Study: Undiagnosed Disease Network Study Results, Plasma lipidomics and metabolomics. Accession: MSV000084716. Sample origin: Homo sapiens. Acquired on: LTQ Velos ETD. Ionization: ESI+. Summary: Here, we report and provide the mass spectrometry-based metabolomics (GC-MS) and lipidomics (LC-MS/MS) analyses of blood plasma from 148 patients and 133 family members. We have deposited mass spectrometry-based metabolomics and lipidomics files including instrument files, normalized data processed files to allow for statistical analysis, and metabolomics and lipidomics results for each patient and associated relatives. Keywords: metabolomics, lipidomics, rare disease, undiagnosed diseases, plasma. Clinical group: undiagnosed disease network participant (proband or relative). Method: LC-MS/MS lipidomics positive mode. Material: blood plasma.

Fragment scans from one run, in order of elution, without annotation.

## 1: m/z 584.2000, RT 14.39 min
Dominant [above 60% of base peak]: m/z 534.9873
Minor [5-25%]: m/z 237.0000, 238.0211, 238.9795
Trace [below 5%]: m/z 311.0526, 313.0457, 371.0726, 372.0974, 373.0935, 533.4556

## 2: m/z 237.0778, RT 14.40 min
Dominant [above 60% of base peak]: m/z 104.0369, 219.0297
Major [25-60%]: m/z 177.1390
Minor [5-25%]: m/z 123.0251, 138.9790, 165.9999, 167.0571, 171.1584

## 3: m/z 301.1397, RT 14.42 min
Dominant [above 60% of base peak]: m/z 240.2230
Minor [5-25%]: m/z 163.1079, 213.1856, 245.1260, 253.2987, 283.0179, 284.0622
Trace [below 5%]: m/z 121.0637, 123.0539, 139.0352, 187.1882, 188.2356, 193.0755, 196.9098, 201.0217, 255.1172, 258.9304, 273.1761

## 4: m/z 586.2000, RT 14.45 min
Dominant [above 60% of base peak]: m/z 237.0793, 239.0756
Major [25-60%]: m/z 238.0795
Minor [5-25%]: m/z 240.0764, 241.0716, 313.0944
Trace [below 5%]: m/z 123.8368, 130.9464, 133.8495, 207.0253, 207.8601, 248.0530, 311.0960, 311.3861, 312.1009, 314.0912, 315.0965, 361.1055

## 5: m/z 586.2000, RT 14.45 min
Dominant [above 60% of base peak]: m/z 537.0284
Minor [5-25%]: m/z 237.0493, 237.9863, 239.0591, 536.2049
Trace [below 5%]: m/z 240.0316, 240.9697, 311.0166, 313.1107, 315.1055, 356.9623, 372.0732, 373.0772, 374.0351, 375.0434, 535.0739

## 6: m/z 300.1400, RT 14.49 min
Dominant [above 60% of base peak]: m/z 283.2068
Major [25-60%]: m/z 240.0325, 282.3052
Minor [5-25%]: m/z 97.0178, 112.0514, 137.1768, 139.0929, 149.1123, 164.8624, 179.1022, 195.2128, 196.0986, 205.1949, 236.2953, 254.1258, 258.9149, 264.9322, 268.3117

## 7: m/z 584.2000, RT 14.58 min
Dominant [above 60% of base peak]: m/z 237.0791
Major [25-60%]: m/z 238.0795, 239.0754
Minor [5-25%]: m/z 311.0974, 313.0946
Trace [below 5%]: m/z 163.0597, 164.9295, 312.0970, 538.3702

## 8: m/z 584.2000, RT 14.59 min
Dominant [above 60% of base peak]: m/z 535.1038
Minor [5-25%]: m/z 237.0405, 238.0225, 239.0328, 373.0559, 534.4790
Trace [below 5%]: m/z 311.1276, 313.0851, 371.0832, 387.1898, 499.0041, 532.9174, 565.5936, 566.5975, 567.3715

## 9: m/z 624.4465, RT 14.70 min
Dominant [above 60% of base peak]: m/z 571.3198
Major [25-60%]: m/z 417.3134
Minor [5-25%]: m/z 441.3386, 500.5062, 503.0258, 607.2769
Trace [below 5%]: m/z 416.2484, 521.0280, 553.3356, 568.2679, 589.3152, 624.4553

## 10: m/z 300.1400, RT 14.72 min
Dominant [above 60% of base peak]: m/z 300.1420
Major [25-60%]: m/z 283.2319
Minor [5-25%]: m/z 212.1859, 215.2214, 240.0431, 272.1664, 280.9663
Trace [below 5%]: m/z 123.0326, 127.1072, 136.9568, 166.0937, 171.1331, 225.0412, 243.1969, 253.2602, 256.8335, 258.0973, 264.9500

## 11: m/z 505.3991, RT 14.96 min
Dominant [above 60% of base peak]: m/z 487.3584, 496.9525
Minor [5-25%]: m/z 281.0556, 283.0421, 370.9579, 417.0939, 419.6746, 420.9247, 431.3857, 445.2983, 446.0610, 447.2384, 469.2688, 488.2362
Trace [below 5%]: m/z 327.2586, 375.1948, 449.3463, 451.5481

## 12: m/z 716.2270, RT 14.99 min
Dominant [above 60% of base peak]: m/z 237.0792, 355.0695
Major [25-60%]: m/z 281.0508, 341.0172, 359.0283
Minor [5-25%]: m/z 146.9817, 149.0446, 223.0637, 225.0428, 266.9986, 285.0094, 299.0614, 371.1010, 429.0879, 591.4360
Trace [below 5%]: m/z 221.0842, 415.0346, 592.4419

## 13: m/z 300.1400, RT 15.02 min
Dominant [above 60% of base peak]: m/z 282.2682, 283.1635
Major [25-60%]: m/z 254.1524
Minor [5-25%]: m/z 95.1085, 113.9973, 129.9196, 146.1664, 153.1795, 169.0471, 177.1128, 209.0240, 210.1749, 244.1224, 256.0981, 257.0390, 264.2032, 266.1518, 272.0873

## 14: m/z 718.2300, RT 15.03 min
Dominant [above 60% of base peak]: m/z 237.0793, 355.0691, 357.0671
Major [25-60%]: m/z 238.0795, 281.0516, 285.0098, 341.0168, 343.0150, 356.0704
Minor [5-25%]: m/z 149.0450, 223.0636, 239.0762, 283.0488, 299.0616, 342.0182, 359.0302, 361.0255, 431.0879

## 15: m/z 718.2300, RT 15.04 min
Dominant [above 60% of base peak]: m/z 431.0388, 668.9510
Major [25-60%]: m/z 429.0370, 447.0607, 683.0878
Minor [5-25%]: m/z 299.1104, 355.0654, 356.0435, 357.0497, 371.1435, 372.0999, 373.0740, 430.0434, 445.1719, 446.0587, 521.1744, 653.0182, 667.5420

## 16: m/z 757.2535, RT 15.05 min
Dominant [above 60% of base peak]: m/z 698.5867
Major [25-60%]: m/z 739.5247
Minor [5-25%]: m/z 185.1324, 385.3677, 409.0845, 421.1382, 439.1352, 503.3699, 578.5433, 613.6241, 614.3986, 639.6920, 683.4101, 699.4205, 713.9838, 738.6254, 740.3378, 749.2077

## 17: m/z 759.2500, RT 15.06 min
Dominant [above 60% of base peak]: m/z 184.0841, 699.3329, 740.4432, 741.5316
Major [25-60%]: m/z 504.1652, 575.4169, 623.2211, 700.4934, 715.8322
Minor [5-25%]: m/z 282.0513, 430.2115, 599.3693, 639.2875, 654.2195, 682.2944, 713.5963, 724.5577, 742.5959

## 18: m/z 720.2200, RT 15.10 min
Dominant [above 60% of base peak]: m/z 431.1421, 433.0258, 670.9913, 685.0515
Major [25-60%]: m/z 432.0325, 447.1627, 465.3199
Minor [5-25%]: m/z 357.0798, 373.0657, 375.1970, 429.1390, 430.0441, 448.1390, 449.1120, 466.3157, 655.1180, 669.6310, 702.6246

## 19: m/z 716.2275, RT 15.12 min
Dominant [above 60% of base peak]: m/z 355.0698
Major [25-60%]: m/z 237.0793, 341.0175, 359.0284
Minor [5-25%]: m/z 149.0450, 221.0841, 223.0641, 225.0424, 266.9992, 281.0508, 285.0098, 299.0619, 371.1003, 429.0883
Trace [below 5%]: m/z 147.0658, 207.0331, 297.0820, 311.0974

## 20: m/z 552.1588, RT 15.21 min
Dominant [above 60% of base peak]: m/z 281.0509, 299.0614
Major [25-60%]: m/z 149.0447, 415.0367
Minor [5-25%]: m/z 147.0654, 221.0844, 326.9655, 341.0172, 344.9764, 359.0283, 439.2025, 440.2068, 503.1066
Trace [below 5%]: m/z 163.0604, 237.0794, 383.1398, 384.1442, 496.2657

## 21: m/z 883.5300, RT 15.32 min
Dominant [above 60% of base peak]: m/z 282.9268, 623.3809
Major [25-60%]: m/z 601.4015
Minor [5-25%]: m/z 641.4114
Trace [below 5%]: m/z 264.9172, 441.2081, 603.1703, 621.2258, 801.4343, 865.3322

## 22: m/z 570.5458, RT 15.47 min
Dominant [above 60% of base peak]: m/z 272.3128, 570.5508
Major [25-60%]: m/z 225.1703
Minor [5-25%]: m/z 135.0093, 254.2760, 328.3567, 496.4589, 553.5028
Trace [below 5%]: m/z 120.9896, 123.0458, 125.0113, 137.0722, 149.0084, 151.1358, 153.1686, 207.1571, 371.2751, 552.4028

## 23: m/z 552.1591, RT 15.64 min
Dominant [above 60% of base peak]: m/z 281.0509
Major [25-60%]: m/z 149.0447, 299.0613, 415.0365
Minor [5-25%]: m/z 147.0654, 163.0603, 221.0842, 237.0791, 326.9654, 341.0172, 344.9763, 359.0284, 503.1071
Trace [below 5%]: m/z 167.0554, 239.0950, 297.0449, 355.0699, 519.0978

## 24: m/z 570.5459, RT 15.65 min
Dominant [above 60% of base peak]: m/z 272.2162, 514.1661
Major [25-60%]: m/z 225.1164
Minor [5-25%]: m/z 122.9981, 135.0132, 136.9579, 149.0405, 254.2195, 271.2443, 328.2536, 371.1546, 458.0999, 496.5526, 513.2240, 515.1866, 552.4358, 553.3663
Trace [below 5%]: m/z 158.0854

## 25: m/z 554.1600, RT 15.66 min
Dominant [above 60% of base peak]: m/z 281.0510, 283.0481, 301.0588, 417.0345
Major [25-60%]: m/z 149.0447, 282.0513, 299.0616, 300.0618, 505.1056
Minor [5-25%]: m/z 147.0655, 151.0414, 221.0840, 237.0795, 343.0157, 346.9738, 361.0251, 415.0367, 416.0370

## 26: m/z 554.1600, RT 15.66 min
Dominant [above 60% of base peak]: m/z 505.0498, 536.9977
Minor [5-25%]: m/z 504.4217
Trace [below 5%]: m/z 237.1324, 239.0110, 283.0712, 469.3024, 503.1359, 521.0356, 535.3282, 538.3307

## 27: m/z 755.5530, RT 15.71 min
Dominant [above 60% of base peak]: m/z 184.0732
Major [25-60%]: m/z 570.5472
Minor [5-25%]: m/z 185.0767
Trace [below 5%]: m/z 95.0852, 124.9997, 225.2212, 272.2961, 299.2576, 346.3327, 359.3289

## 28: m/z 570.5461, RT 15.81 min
Dominant [above 60% of base peak]: m/z 272.2709
Major [25-60%]: m/z 225.1322
Minor [5-25%]: m/z 123.0146, 135.0262, 137.0173, 254.2422, 328.3181, 496.4744, 514.3574, 553.4272
Trace [below 5%]: m/z 121.0793, 144.0802, 149.0663, 151.1414, 152.9692, 158.1272, 163.0759, 207.1150

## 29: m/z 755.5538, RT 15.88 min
Dominant [above 60% of base peak]: m/z 184.0731
Minor [5-25%]: m/z 185.0767, 570.5469
Trace [below 5%]: m/z 124.9996, 514.4592, 638.4525

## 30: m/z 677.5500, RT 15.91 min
Dominant [above 60% of base peak]: m/z 184.0731
Major [25-60%]: m/z 185.0767
Minor [5-25%]: m/z 186.0775
Trace [below 5%]: m/z 124.9997

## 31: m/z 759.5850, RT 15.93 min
Dominant [above 60% of base peak]: m/z 618.9928
Major [25-60%]: m/z 502.2642, 607.8030, 619.8824, 729.5251
Minor [5-25%]: m/z 429.1789, 431.0630, 448.7998, 503.2804, 524.2289, 570.4699, 574.4042, 621.3859, 699.5475, 700.4669, 701.3582, 741.4670, 742.5676

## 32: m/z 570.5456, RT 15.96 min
Dominant [above 60% of base peak]: m/z 272.3010, 570.5397
Major [25-60%]: m/z 225.1782
Minor [5-25%]: m/z 135.0181, 149.0792, 207.1685, 254.3065, 271.2891, 328.2740, 496.4994
Trace [below 5%]: m/z 123.0383, 137.1593, 151.0978, 153.1380, 163.1467, 172.2127, 273.2958, 514.5268

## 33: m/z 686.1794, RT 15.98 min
Dominant [above 60% of base peak]: m/z 223.0635, 281.0509, 355.0694
Major [25-60%]: m/z 299.0612
Minor [5-25%]: m/z 207.0321, 225.0426, 266.9984, 285.0095, 341.0173, 359.0281, 429.0880
Trace [below 5%]: m/z 149.0447, 209.0111, 267.0873, 297.0822, 371.1018, 474.4661, 668.4397

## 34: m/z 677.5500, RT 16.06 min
Dominant [above 60% of base peak]: m/z 184.0732
Major [25-60%]: m/z 185.0768
Minor [5-25%]: m/z 186.0776
Trace [below 5%]: m/z 124.9997

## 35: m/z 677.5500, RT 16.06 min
Dominant [above 60% of base peak]: m/z 184.0427
Major [25-60%]: m/z 185.0518
Minor [5-25%]: m/z 186.0414, 659.4829

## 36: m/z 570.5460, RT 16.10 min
Dominant [above 60% of base peak]: m/z 272.3371, 570.5521
Major [25-60%]: m/z 225.1606
Minor [5-25%]: m/z 123.1368, 134.9931, 137.0512, 328.3503, 496.5834, 553.4822
Trace [below 5%]: m/z 121.0336, 149.0307, 151.1692, 153.1552, 158.2040, 163.1453, 172.1951, 514.4557, 552.4183

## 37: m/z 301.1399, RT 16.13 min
Dominant [above 60% of base peak]: m/z 240.2566, 301.1367
Minor [5-25%]: m/z 283.1045
Trace [below 5%]: m/z 114.0853, 133.1261, 159.0847, 163.1147, 170.9686, 214.0582, 227.1404, 241.2729, 243.1558, 245.1216, 253.1512, 255.2186, 259.1658, 269.1003, 284.1834

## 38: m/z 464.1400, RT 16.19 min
Dominant [above 60% of base peak]: m/z 343.0150, 361.0256
Major [25-60%]: m/z 431.0857
Minor [5-25%]: m/z 147.0658, 149.0450, 151.0415, 169.0092, 331.7102, 341.0167, 342.0204, 359.0293, 360.0291
Trace [below 5%]: m/z 101.0883, 225.0512, 293.1697, 377.8670

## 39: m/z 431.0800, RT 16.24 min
Dominant [above 60% of base peak]: m/z 343.0151, 361.0259
Major [25-60%]: m/z 149.0447
Minor [5-25%]: m/z 147.0655, 151.0414, 326.9840, 341.0175, 342.0179, 359.0287, 360.0290, 431.0859
Trace [below 5%]: m/z 148.0640, 150.0442, 165.0910, 167.0553, 225.0423, 227.0390, 344.9951

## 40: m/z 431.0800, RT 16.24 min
Dominant [above 60% of base peak]: m/z 342.9760
Minor [5-25%]: m/z 340.9892, 342.0043, 360.9425
Trace [below 5%]: m/z 165.0542, 343.9583, 358.9634, 359.9697

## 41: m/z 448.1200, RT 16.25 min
Dominant [above 60% of base peak]: m/z 344.0149, 362.0248
Major [25-60%]: m/z 149.0449, 343.0146, 361.0247
Minor [5-25%]: m/z 147.0653, 150.0430, 151.0414, 225.0533, 324.9641, 327.9859, 342.0164, 360.0263, 432.0819
Trace [below 5%]: m/z 148.0649, 227.8438, 294.9185, 315.0783

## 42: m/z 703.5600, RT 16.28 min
Dominant [above 60% of base peak]: m/z 184.0334
Major [25-60%]: m/z 185.0332
Minor [5-25%]: m/z 186.0283, 684.5478, 685.5165

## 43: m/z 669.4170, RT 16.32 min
Dominant [above 60% of base peak]: m/z 499.2392, 555.3026
Major [25-60%]: m/z 611.3685
Minor [5-25%]: m/z 102.0282, 114.1417, 116.1270, 195.1142, 239.8698, 262.8521, 326.9601, 485.9493, 509.7998, 520.2298, 539.8217, 544.4940

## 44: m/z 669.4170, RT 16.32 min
Dominant [above 60% of base peak]: m/z 611.2401
Minor [5-25%]: m/z 539.3366, 544.4492, 545.4149, 609.4248, 635.5949, 651.3730, 652.2979, 660.3533
Trace [below 5%]: m/z 287.2185, 337.2707, 413.4551, 433.2024, 479.1677, 523.4434, 569.4246, 607.1530, 634.4225

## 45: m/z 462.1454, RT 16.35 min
Dominant [above 60% of base peak]: m/z 342.0178, 360.0287
Major [25-60%]: m/z 341.0156, 430.0886
Minor [5-25%]: m/z 141.0334, 149.0448, 188.9961, 245.0843, 343.8195, 353.1020, 359.0291, 395.3277, 403.3558, 426.1133, 430.1451

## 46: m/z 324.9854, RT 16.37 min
Dominant [above 60% of base peak]: m/z 307.2556
Major [25-60%]: m/z 123.0566, 279.1621, 306.2227
Minor [5-25%]: m/z 94.9694, 137.0649, 169.1597, 181.1790, 210.9978, 251.1875, 253.1779, 262.8896, 265.1277, 267.2048, 283.2501, 289.1522, 293.1190, 308.3263

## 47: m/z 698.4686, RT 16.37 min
Dominant [above 60% of base peak]: m/z 499.2388, 555.3012
Major [25-60%]: m/z 514.4599, 515.4628, 639.4529
Minor [5-25%]: m/z 125.9655, 146.9818, 315.9958, 516.5510, 611.3640, 638.4565

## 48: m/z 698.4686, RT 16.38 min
Dominant [above 60% of base peak]: m/z 611.3491
Major [25-60%]: m/z 638.4727, 639.4341
Minor [5-25%]: m/z 680.5328
Trace [below 5%]: m/z 367.0750, 515.6845, 518.5599, 555.4069, 560.4616, 573.5496, 574.5329, 612.4851, 663.2053, 664.4030, 668.3458, 681.3734, 682.2781, 690.1534

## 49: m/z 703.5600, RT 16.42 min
Dominant [above 60% of base peak]: m/z 183.9984
Major [25-60%]: m/z 184.9876
Minor [5-25%]: m/z 186.0179, 685.5069
Trace [below 5%]: m/z 684.6003

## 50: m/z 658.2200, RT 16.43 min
Dominant [above 60% of base peak]: m/z 237.0793
Major [25-60%]: m/z 238.0799, 239.0758
Minor [5-25%]: m/z 163.0604, 311.0977
Trace [below 5%]: m/z 165.0571, 312.0980, 313.0953

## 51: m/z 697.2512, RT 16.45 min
Dominant [above 60% of base peak]: m/z 638.4284
Major [25-60%]: m/z 516.5067
Minor [5-25%]: m/z 272.2602, 504.4322, 517.5512, 518.5593, 519.4598, 534.5283, 637.4896, 678.6511, 680.3929
Trace [below 5%]: m/z 184.1081, 347.4115, 419.3434, 483.3156, 514.3990, 535.5706, 679.4708

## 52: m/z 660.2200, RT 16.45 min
Dominant [above 60% of base peak]: m/z 237.0793, 239.0758
Major [25-60%]: m/z 238.0799
Minor [5-25%]: m/z 163.0603, 240.0766, 241.0724, 313.0951
Trace [below 5%]: m/z 164.0595, 165.0569, 181.0712, 223.0656, 225.0591, 283.0472, 301.0591, 311.0978, 312.0995, 314.0962, 315.0916

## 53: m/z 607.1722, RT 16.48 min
Dominant [above 60% of base peak]: m/z 163.0603
Major [25-60%]: m/z 237.0792, 281.0509
Minor [5-25%]: m/z 149.0447, 181.0708, 207.0320, 221.0842, 225.0427, 299.0612, 311.0977, 341.0175
Trace [below 5%]: m/z 147.0653, 241.0371, 297.0457, 355.0698, 359.0292, 385.1166, 415.0360

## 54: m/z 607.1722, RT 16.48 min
Dominant [above 60% of base peak]: m/z 163.0308, 237.0839, 311.1317, 385.0972
Minor [5-25%]: m/z 132.9771, 149.0097, 180.9883, 207.0632, 281.1853
Trace [below 5%]: m/z 223.0923, 225.1140, 237.8297, 295.1815, 311.9638, 355.0559, 429.2062, 503.1038

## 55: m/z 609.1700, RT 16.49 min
Dominant [above 60% of base peak]: m/z 163.0604
Major [25-60%]: m/z 237.0793
Minor [5-25%]: m/z 149.0449, 164.0599, 165.0569, 181.0709, 221.0845, 225.0429, 238.0797, 239.0759, 281.0511, 282.0518, 283.0489, 299.0622, 301.0587, 311.0978, 312.0987, 313.0956

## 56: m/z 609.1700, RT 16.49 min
Dominant [above 60% of base peak]: m/z 163.0338, 237.0489, 311.0967, 313.1140, 387.1033
Major [25-60%]: m/z 238.0624, 239.0482, 312.2141, 385.0791, 386.0665
Minor [5-25%]: m/z 133.0004, 149.0505, 164.0043, 165.0560, 181.0277, 223.0357, 281.1160
Trace [below 5%]: m/z 431.1172

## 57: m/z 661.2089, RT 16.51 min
Dominant [above 60% of base peak]: m/z 239.0756
Major [25-60%]: m/z 237.0791, 238.0797, 240.0765, 241.0722
Minor [5-25%]: m/z 163.0613, 165.0570, 313.0932
Trace [below 5%]: m/z 242.0744, 314.0920, 327.1018, 334.0543, 360.1944, 519.4339, 575.9640, 621.9689, 653.4220

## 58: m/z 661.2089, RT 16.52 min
Dominant [above 60% of base peak]: m/z 613.0188
Minor [5-25%]: m/z 239.0379, 611.4850
Trace [below 5%]: m/z 237.0874, 238.0804, 239.9854, 241.0779, 315.0966

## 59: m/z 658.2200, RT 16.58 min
Dominant [above 60% of base peak]: m/z 237.0791
Major [25-60%]: m/z 238.0797, 239.0755
Minor [5-25%]: m/z 163.0604, 311.0970
Trace [below 5%]: m/z 165.0572, 181.0707, 281.0501, 312.0994, 313.0951

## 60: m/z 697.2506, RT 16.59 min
Dominant [above 60% of base peak]: m/z 638.3729
Minor [5-25%]: m/z 239.2997, 265.0518, 414.3900, 514.2520, 516.4369, 517.4515, 535.5507, 567.1409, 598.4069, 609.6680, 667.6747, 680.2393
Trace [below 5%]: m/z 377.1210, 383.2134, 625.5022, 661.6158, 678.1545

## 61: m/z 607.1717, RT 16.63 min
Dominant [above 60% of base peak]: m/z 163.0603
Major [25-60%]: m/z 237.0792, 281.0509
Minor [5-25%]: m/z 149.0447, 181.0710, 207.0319, 221.0843, 225.0427, 299.0613, 311.0976, 341.0170
Trace [below 5%]: m/z 147.0656, 223.0267, 241.0374, 297.0455, 355.0699, 359.0273, 385.1172

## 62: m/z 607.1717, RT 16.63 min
Dominant [above 60% of base peak]: m/z 163.0092, 236.9923, 311.0407, 385.0646
Minor [5-25%]: m/z 132.9571, 148.9742, 181.0322, 281.0518, 551.2976
Trace [below 5%]: m/z 163.8405, 206.9388, 223.0449, 225.0180, 355.1120, 429.1303, 502.9900, 562.3640, 589.5271

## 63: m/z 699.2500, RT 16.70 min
Dominant [above 60% of base peak]: m/z 640.4104
Major [25-60%]: m/z 355.0505, 355.9885, 578.0415, 639.4848
Minor [5-25%]: m/z 281.0048, 281.9616, 297.0531, 372.1232, 596.1553, 680.8065, 681.6569
Trace [below 5%]: m/z 183.9823, 522.3483, 562.8148, 601.6707, 638.5934, 667.4040

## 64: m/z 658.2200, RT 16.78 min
Dominant [above 60% of base peak]: m/z 237.0792
Major [25-60%]: m/z 238.0798, 239.0754
Minor [5-25%]: m/z 163.0604, 311.0982
Trace [below 5%]: m/z 165.0568, 181.0705, 207.0698, 223.0632, 312.0997, 313.0952

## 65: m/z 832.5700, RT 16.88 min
Dominant [above 60% of base peak]: m/z 183.9492
Minor [5-25%]: m/z 184.9298, 185.9286
Trace [below 5%]: m/z 221.9953, 355.0515, 450.2167, 545.3134, 546.3495, 552.3220, 603.2589, 604.2015, 611.4221, 649.5010, 731.3170, 769.4603, 773.5391, 814.5624, 815.5399

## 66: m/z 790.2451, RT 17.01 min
Dominant [above 60% of base peak]: m/z 184.0731, 237.0791, 355.0694
Major [25-60%]: m/z 281.0508, 285.0094, 299.0610, 341.0171, 359.0280
Minor [5-25%]: m/z 149.0447, 207.0319, 223.0638, 225.0425, 266.9984, 311.0972, 415.0362, 429.0888
Trace [below 5%]: m/z 147.0656, 221.0832

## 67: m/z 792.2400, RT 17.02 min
Dominant [above 60% of base peak]: m/z 184.0729
Minor [5-25%]: m/z 237.0790, 341.0166, 355.0688, 356.0699, 357.0668
Trace [below 5%]: m/z 124.9996, 149.0443, 223.0632, 238.0805, 239.0761, 281.0509, 285.0096, 299.0610, 342.0169, 343.0154, 359.0286, 361.0281

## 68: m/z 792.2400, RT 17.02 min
Dominant [above 60% of base peak]: m/z 505.0428, 743.0869
Major [25-60%]: m/z 183.9871, 431.0241, 502.9890, 504.0822, 757.1113
Minor [5-25%]: m/z 281.0161, 355.0264, 357.0856, 371.0258, 373.0929, 429.0200, 430.0577, 445.0450, 447.0841, 521.1131, 742.1632

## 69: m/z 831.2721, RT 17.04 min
Dominant [above 60% of base peak]: m/z 184.0315
Minor [5-25%]: m/z 185.0771, 355.0559, 488.9103, 561.1080, 611.4786, 653.1188, 665.3544, 680.5255, 690.4003, 711.1243, 726.6917, 741.1152, 749.3583, 772.4412, 773.4659, 795.7625, 815.8337

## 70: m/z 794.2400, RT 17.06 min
Dominant [above 60% of base peak]: m/z 184.0088
Major [25-60%]: m/z 745.1016
Minor [5-25%]: m/z 184.9755, 283.0993, 430.0705, 431.1057, 433.0593, 505.1108, 506.1004, 507.0089, 735.4338, 744.3890, 759.0646
Trace [below 5%]: m/z 373.0829, 432.0425, 504.1213, 521.1019, 523.1233

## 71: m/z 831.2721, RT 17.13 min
Dominant [above 60% of base peak]: m/z 183.9724, 772.4244
Major [25-60%]: m/z 771.3780
Minor [5-25%]: m/z 185.0500, 221.9459, 250.2211, 488.4095, 489.5198, 506.4542, 507.3306, 520.6767, 648.4852, 711.4412, 729.4056
Trace [below 5%]: m/z 647.3245, 701.2064, 730.4507, 812.8044

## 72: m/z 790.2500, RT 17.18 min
Dominant [above 60% of base peak]: m/z 184.0083, 503.0040, 740.9589
Major [25-60%]: m/z 280.9733, 355.0728, 429.0152, 445.0279, 755.1150
Minor [5-25%]: m/z 299.1100, 340.9848, 371.0553, 519.0209, 604.5128, 605.4905, 648.5309, 731.3992, 773.5377
Trace [below 5%]: m/z 297.0919

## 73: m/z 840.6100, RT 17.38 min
Dominant [above 60% of base peak]: m/z 184.0731
Major [25-60%]: m/z 619.4688
Minor [5-25%]: m/z 146.9816, 313.2735, 478.3322, 524.3121, 597.4857, 620.4536, 622.2797, 657.4815, 743.4658, 759.4145, 818.5057
Trace [below 5%]: m/z 300.0574, 414.0592, 595.8146, 674.2453, 802.5251

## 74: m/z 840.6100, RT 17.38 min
Dominant [above 60% of base peak]: m/z 802.5195
Major [25-60%]: m/z 655.6579, 781.4799, 782.5446, 803.5309
Minor [5-25%]: m/z 657.3948
Trace [below 5%]: m/z 184.1898, 478.2114, 603.6287, 653.5675, 654.7977, 658.4330, 743.4013, 780.5977, 793.8884, 796.8262
